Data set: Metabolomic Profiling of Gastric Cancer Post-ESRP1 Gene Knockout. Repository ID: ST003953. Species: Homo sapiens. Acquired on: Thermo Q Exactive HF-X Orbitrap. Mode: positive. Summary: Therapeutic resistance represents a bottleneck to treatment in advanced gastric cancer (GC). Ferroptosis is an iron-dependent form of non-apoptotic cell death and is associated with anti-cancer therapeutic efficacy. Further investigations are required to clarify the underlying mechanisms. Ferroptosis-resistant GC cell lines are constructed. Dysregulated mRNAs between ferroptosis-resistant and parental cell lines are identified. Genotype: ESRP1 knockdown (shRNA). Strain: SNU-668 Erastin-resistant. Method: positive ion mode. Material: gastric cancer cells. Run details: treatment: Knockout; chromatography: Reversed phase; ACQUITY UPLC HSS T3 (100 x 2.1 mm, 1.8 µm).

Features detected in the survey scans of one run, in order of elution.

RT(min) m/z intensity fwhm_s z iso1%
1.07 204.0628 7.2e6 9 1 9
1.07 123.0553 7.1e6 81 - -
1.07 84.0668 1.0e6 7 - -
1.07 250.0555 8.8e5 4 - -
1.08 226.0446 1.2e6 10 - -
1.08 179.9904 1.1e6 42 - -
1.08 327.0789 9.4e5 5 - -
1.08 115.0755 9.0e5 7 - -
1.08 109.0650 7.7e5 12 - -
1.09 116.0707 1.4e7 13 - -
1.09 305.0971 9.3e5 5 - -
1.09 88.0761 6.8e6 2 - -
1.09 154.0472 2.3e6 14 - -
1.11 233.1492 1.2e6 7 - -
1.11 170.0212 8.1e5 13 - -
1.13 99.0443 8.7e5 6 - -
1.14 82.0656 9.2e6 2 - -
1.14 132.1294 5.2e6 4 1 9
1.14 132.1094 2.9e6 11 - -
1.14 132.0924 2.7e6 4 - -
1.14 86.1114 1.6e6 4 - -
1.14 200.0765 1.2e6 11 - -
1.16 132.0769 3.2e6 5 - -
1.16 81.0703 1.5e6 12 - -
1.16 86.0938 1.5e6 7 - -
1.17 82.0656 9.3e6 2 - -
1.17 84.0668 9.6e5 7 - -
1.18 132.0967 6.1e6 18 - -
1.18 132.0972 5.8e6 5 - -
1.18 233.1128 1.6e6 12 - -
1.18 112.8959 1.0e6 12 - -
1.18 218.0870 8.9e5 11 - -
1.19 176.0655 2.4e6 7 - -
1.19 170.0576 1.1e6 9 - -
1.19 192.0395 1.1e6 7 - -
1.19 132.1196 8.2e5 11 - -
1.20 88.0761 6.5e6 7 - -
1.20 154.0837 5.9e6 10 - -
1.20 132.1291 4.9e6 4 - -
1.20 132.0729 4.8e6 4 - -
